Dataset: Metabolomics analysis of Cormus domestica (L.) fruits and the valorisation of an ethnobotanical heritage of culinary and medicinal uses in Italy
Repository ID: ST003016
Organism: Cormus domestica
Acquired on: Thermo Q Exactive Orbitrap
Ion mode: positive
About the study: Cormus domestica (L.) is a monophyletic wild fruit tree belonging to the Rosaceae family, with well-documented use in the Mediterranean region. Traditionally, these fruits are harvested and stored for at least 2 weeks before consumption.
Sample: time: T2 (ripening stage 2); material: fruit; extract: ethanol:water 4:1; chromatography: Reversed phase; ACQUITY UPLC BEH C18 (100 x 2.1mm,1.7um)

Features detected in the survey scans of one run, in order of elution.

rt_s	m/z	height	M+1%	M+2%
170	371.116	1.4e6	-	-
170	111.080	1.2e6	-	-
170	240.180	1.1e6	-	-
171	375.068	8.0e6	19	-
171	143.034	3.7e6	-	-
171	179.034	2.5e6	10	-
171	157.050	1.3e6	-	-
171	370.113	6.1e6	-	-
171	193.071	3.2e6	8	-
171	374.076	2.5e6	-	-
172	194.117	3.0e6	-	-
172	152.047	1.3e6	-	-
172	143.034	3.8e6	-	-
172	136.112	2.0e6	-	-
172	206.175	1.7e6	-	-
173	318.155	3.5e6	15	-
173	345.130	1.2e6	-	-
174	183.099	5.1e6	9	-
174	161.117	2.5e6	-	-
174	107.085	1.2e6	-	-
174	143.107	3.5e6	8	-
174	125.096	1.6e6	-	-
175	207.159	1.2e6	-	-
175	726.224	1.9e6	41	-
176	393.058	5.5e6	17	7
176	216.123	2.5e6	12	-
176	117.033	2.2e6	-	-
176	455.027	1.9e6	-	-
176	145.028	1.6e6	-	-
176	728.171	1.5e6	94	-
176	398.144	4.1e6	19	-
176	373.113	1.9e6	16	-
176	89.038	1.6e6	-	-
176	374.577	1.3e6	-	-
176	362.181	1.3e6	25	-
176	177.054	1.2e6	-	-
176	384.114	1.1e6	-	-
176	326.181	1.1e6	-	-
176	371.097	3.6e6	23	-
176	729.164	1.9e6	38	-
177	238.107	2.9e6	18	-
177	107.049	1.9e6	-	-
177	385.113	1.5e6	-	-
177	168.065	1.5e6	-	-
177	143.034	3.5e6	-	-
177	226.128	1.9e6	-	-
177	206.045	1.8e6	-	-
177	303.105	4.0e6	11	-
177	298.150	1.3e6	-	-
178	334.149	6.8e6	16	-
178	498.158	2.5e6	20	-
178	116.986	5.8e6	-	-
178	137.060	2.5e6	-	-
178	211.057	1.3e6	-	-
179	339.105	9.3e6	15	-
179	157.083	3.1e6	6	-
180	337.089	6.7e6	15	-
180	332.134	5.5e6	14	-
180	102.970	2.5e6	-	-
181	116.986	7.2e6	-	-
181	115.039	5.2e6	-	-
182	245.099	8.8e6	10	-
182	280.163	1.2e6	-	-
182	214.071	1.2e6	-	-
183	113.060	7.0e6	7	-
183	153.052	6.6e6	7	-
185	301.126	3.0e6	14	-
185	222.149	2.1e6	13	-
185	143.107	2.3e6	11	-
185	345.152	1.2e6	18	-
186	246.170	3.4e6	12	-
186	183.099	6.4e6	-	-
186	187.133	1.4e6	-	-
186	116.986	7.6e6	-	-
186	369.115	4.3e6	17	-
186	227.125	2.4e6	11	-
187	167.070	1.9e6	-	-
187	224.128	1.9e6	-	-
187	141.091	5.2e6	10	-
188	325.092	7.4e6	17	-
188	123.080	2.1e6	11	-
188	223.094	4.0e6	10	-
188	183.102	1.7e6	-	-
188	365.084	4.7e6	15	-
188	185.078	2.1e6	-	-
189	253.152	2.3e6	12	-
189	231.170	1.7e6	13	-
189	125.060	3.2e6	8	-
189	169.050	3.0e6	-	-
190	204.123	5.2e6	9	-
190	232.154	5.2e6	11	-
190	109.065	3.3e6	9	-
190	187.097	1.6e6	-	-
190	127.075	1.6e6	-	-
190	367.150	1.3e6	24	-
191	116.986	8.3e6	-	-
191	359.131	1.3e6	-	-
191	168.065	1.2e6	-	-
191	179.067	2.7e6	10	-
192	226.191	2.1e6	14	-
192	227.079	1.2e6	-	-
192	204.087	1.2e6	-	-
192	102.091	4.5e6	7	-
193	185.115	1.0e7	8	-
193	127.112	9.4e6	10	-
193	145.122	5.6e6	9	-
193	157.050	1.3e6	-	-
193	163.133	3.3e6	9	-
193	243.047	2.6e6	9	-
194	139.073	2.3e6	-	-
194	117.091	2.1e6	-	-
194	229.141	1.8e6	13	-
195	309.094	1.5e6	15	-
195	241.104	1.2e6	-	-
196	383.095	3.1e6	15	-
196	165.055	1.6e6	11	-
196	199.060	1.5e6	-	-
196	147.044	1.2e6	-	-
196	141.088	1.8e6	-	-
196	101.096	4.9e6	7	-
197	83.085	1.0e7	7	-
197	157.083	4.2e6	7	-
197	259.115	1.1e6	-	-
198	119.107	2.8e6	-	-
198	135.101	1.4e6	-	-
198	140.068	2.9e6	-	-
199	115.075	2.5e6	-	-
199	271.152	1.7e6	15	-
199	155.154	9.6e6	10	-
199	133.065	4.1e6	10	-
199	149.060	1.3e6	-	-
199	335.110	1.2e6	-	-
200	157.086	2.1e6	-	-
200	220.154	1.5e6	-	-
200	413.142	1.7e6	24	-
201	116.986	8.8e6	-	-
201	163.976	8.0e6	-	-
201	236.164	2.8e6	16	-
201	115.039	4.7e6	-	-
201	471.147	1.6e6	21	-
202	208.191	2.2e6	10	-
202	247.085	1.9e6	10	-
202	263.058	1.1e6	-	-
202	195.065	1.1e6	-	-
203	347.240	3.1e6	17	-
204	301.126	7.3e6	11	-
204	127.075	1.2e6	-	-
204	117.091	1.4e6	-	-
204	347.168	4.9e6	-	-
204	151.075	2.0e6	12	-
204	325.186	1.1e6	20	-
205	136.073	3.2e6	8	-
205	83.085	6.8e6	7	-
205	141.088	2.7e6	-	-
205	463.178	1.5e6	24	-
205	101.096	2.9e6	8	-
206	353.121	3.3e6	17	-
207	303.141	7.6e6	12	-
207	185.078	2.1e6	-	-
207	251.089	1.3e6	-	-
208	181.083	1.8e6	-	-
208	347.240	1.9e6	18	-
209	127.075	1.4e6	-	-
209	165.055	1.6e6	-	-
211	115.039	4.2e6	-	-
211	183.099	2.3e6	-	-
211	699.190	1.3e6	36	-
211	213.073	7.4e6	9	-
211	179.070	5.1e6	11	-
211	119.049	2.7e6	-	-
211	165.055	1.6e6	-	-
211	303.141	6.5e6	13	-
211	323.110	5.7e6	15	-
211	173.081	3.2e6	9	-
211	155.070	1.9e6	-	-
211	191.091	1.2e6	-	-
211	195.099	1.1e6	-	-
212	345.152	2.9e6	16	-
212	318.155	2.2e6	18	-
212	305.066	2.1e6	16	-
212	275.110	1.7e6	-	-
212	467.118	1.1e6	27	-
212	345.118	2.2e6	20	-
213	261.131	4.1e6	10	-
213	367.100	2.6e6	18	-
213	284.207	1.4e6	-	-
213	261.060	1.1e6	-	-
213	385.147	3.3e6	18	-
213	239.149	2.2e6	10	-
213	193.047	1.5e6	-	-
213	229.141	1.2e6	-	-
214	171.065	2.8e6	10	-
214	257.099	2.7e6	13	-
214	163.039	8.7e6	9	-
214	377.084	2.0e6	21	-
215	353.121	1.3e6	17	-
216	116.986	1.0e7	-	-
216	115.039	4.1e6	-	-
216	343.136	1.4e6	15	-
216	141.091	2.8e6	9	-
216	541.153	2.3e6	23	-
216	183.102	2.3e6	13	-
216	181.083	1.7e6	-	-
216	536.197	1.2e6	23	-
216	177.055	1.2e6	-	-
216	232.154	8.8e6	13	-
216	223.094	8.8e6	9	-
216	246.170	1.7e6	-	-
216	201.112	1.5e6	-	-
217	301.126	2.0e6	-	-
217	204.123	9.0e6	10	-
217	332.170	6.7e6	15	-
217	123.080	1.8e6	-	-
217	109.065	3.9e6	9	-
217	127.075	3.6e6	-	-
217	187.096	2.0e6	11	-
217	353.100	1.8e6	16	-
217	389.178	1.2e6	21	-
218	116.986	9.8e6	3	-
218	115.039	4.1e6	-	-
218	330.155	2.3e6	17	-
218	167.070	1.5e6	-	-
218	513.158	1.2e6	24	-
218	133.065	7.6e6	11	-
218	335.110	5.5e6	15	-
218	153.055	2.3e6	-	-
219	427.157	3.1e6	19	-
219	383.131	1.2e6	18	-
219	273.167	1.1e6	-	-
219	173.081	1.1e7	9	-
219	155.070	5.5e6	9	-
219	127.075	5.1e6	7	-
219	190.107	4.3e6	9	-
219	137.060	3.0e6	9	-
219	218.139	2.6e6	12	-
219	446.178	1.4e6	38	-
221	416.213	8.2e6	18	4
221	357.286	5.4e6	20	-
221	227.125	2.5e6	10	-
221	361.110	1.2e6	-	-
221	107.049	1.2e6	-	-
221	305.066	9.6e6	16	-
221	309.094	2.8e6	13	-
221	145.086	2.7e6	8	-
221	287.055	2.2e6	14	-
222	365.084	4.4e6	-	-
222	489.100	3.6e6	22	-
222	169.049	1.0e7	9	-
222	167.068	2.8e6	-	-
222	251.089	1.7e6	-	-
222	158.963	1.7e6	-	-
223	353.084	2.4e6	15	-
223	259.165	1.5e6	-	-
223	239.089	1.1e6	-	-
223	281.147	2.0e6	17	-
223	171.065	1.4e6	-	-
224	115.039	3.9e6	-	-
224	229.141	2.0e6	-	-
224	243.170	5.2e6	12	-
224	297.178	3.4e6	14	-
224	125.039	3.3e6	-	-
224	265.152	2.9e6	14	-
224	365.121	2.0e6	19	-
224	347.131	1.2e6	-	-
224	465.194	1.2e6	24	-
224	283.163	1.1e6	-	-
226	259.115	6.3e6	11	-
226	323.074	1.4e6	-	-
226	254.160	1.3e6	-	-
226	294.179	5.1e6	13	-
226	272.197	2.7e6	13	-
226	123.044	1.5e6	-	-
227	353.121	2.7e6	21	10
227	195.065	2.0e6	13	-
227	135.044	1.3e6	-	-
227	331.173	1.2e6	-	-
227	303.141	6.5e6	10	-
227	181.049	5.0e6	11	-
227	387.162	3.4e6	18	-
228	431.189	1.3e6	23	-
228	141.088	6.3e6	7	-
228	83.085	5.7e6	7	-
228	101.096	1.6e6	-	-
229	183.065	2.7e6	10	-
229	265.105	1.7e6	-	-
229	197.115	1.4e6	-	-
229	313.162	3.8e6	16	-
229	367.079	1.1e6	-	-
229	679.221	1.1e6	34	-
230	346.149	1.3e6	-	-
230	311.146	1.2e6	-	-
230	435.184	2.6e6	18	-
230	443.152	2.2e6	22	-
230	225.073	1.8e6	12	-
230	531.168	1.6e6	26	-
230	238.071	1.5e6	-	-
230	269.136	1.5e6	-	-
231	229.141	1.9e6	-	-
231	195.063	1.5e6	-	-
231	317.136	2.2e6	15	-
232	217.097	2.4e6	-	-
232	271.115	2.1e6	14	-
232	155.070	1.6e6	-	-
232	173.081	1.2e6	-	-
232	220.154	6.6e6	10	-
232	157.086	4.0e6	9	-
232	469.132	3.3e6	21	-
232	115.075	3.2e6	-	-
232	97.065	1.6e6	-	-
232	305.066	1.2e6	-	-
232	571.163	1.7e6	29	-
233	361.147	4.7e6	-	-
233	367.100	9.1e6	16	-
233	362.144	6.6e6	17	-
233	209.153	2.0e6	13	-
233	123.044	1.2e6	-	-
233	153.127	1.1e6	-	-
233	369.118	9.9e6	18	3
233	359.168	2.0e6	16	-
233	373.183	1.5e6	-	-
233	203.128	1.5e6	-	-
234	391.100	5.7e6	19	-
234	115.039	3.9e6	-	-
234	209.081	1.6e6	-	-
234	168.065	1.3e6	-	-
234	206.139	1.2e6	-	-
234	211.094	6.6e6	9	-
234	225.110	6.0e6	11	-
234	235.094	4.9e6	14	-
234	281.136	2.8e6	14	-
234	185.117	2.2e6	10	-
234	169.047	1.3e6	-	-
234	258.170	3.6e6	14	-
234	213.112	3.3e6	13	-
234	149.023	1.3e6	-	-
235	250.180	4.2e6	17	-
235	257.099	2.1e6	11	-
235	323.110	2.2e6	16	-
235	167.107	2.1e6	-	-
236	173.029	4.8e6	-	-
236	115.039	3.7e6	-	-
236	301.126	1.3e6	-	-
236	227.128	4.2e6	13	-
236	290.196	3.5e6	11	7
236	253.104	1.3e6	-	-
237	295.115	1.4e6	16	-
237	281.147	1.8e6	14	-
237	285.131	1.5e6	-	-
237	304.212	1.3e6	-	-
237	290.160	1.1e6	-	-
238	731.179	2.0e6	41	-
238	333.115	1.9e6	17	-
238	439.055	1.9e6	17	-
238	125.060	1.9e6	-	-
238	318.191	1.4e6	-	-
238	365.084	1.3e6	18	-
238	156.102	1.2e6	-	-
238	164.042	8.4e6	4	-
238	362.181	3.9e6	18	-
238	196.094	3.6e6	9	-
238	353.087	3.4e6	16	-
238	181.049	3.1e6	9	-
238	135.044	3.0e6	9	-
238	375.068	1.9e6	20	-
238	183.102	1.9e6	-	-
238	165.091	1.3e6	-	-
238	174.112	1.1e6	-	-
239	357.152	1.7e6	18	-
239	387.162	4.7e6	21	-
239	239.089	2.3e6	-	-
239	365.063	1.7e6	-	-
239	147.044	3.6e6	11	-
240	369.115	4.3e6	15	-
240	347.134	4.1e6	19	-
240	165.055	3.8e6	10	-
240	323.110	2.9e6	16	-
240	179.070	2.9e6	12	-
240	300.202	2.2e6	15	-
240	319.136	1.8e6	14	-
241	116.986	1.0e7	-	-
241	305.157	5.3e6	14	-
241	281.100	2.4e6	12	-
241	124.076	1.8e6	-	-
241	283.175	1.5e6	-	-
241	248.560	2.4e6	20	-
241	496.121	2.1e6	25	-
241	937.306	1.2e6	44	-
242	267.120	9.2e6	15	-
242	290.196	5.0e6	12	-
242	262.165	2.3e6	-	-
242	245.138	2.0e6	14	-
242	199.057	1.5e6	-	-
242	325.113	1.2e6	-	-
242	433.168	1.1e6	-	-
242	163.075	2.6e6	11	-
242	360.165	1.3e6	-	-
243	365.120	4.2e6	19	-
243	131.049	2.0e6	-	-
243	471.126	1.8e6	26	-
243	371.167	1.8e6	19	-
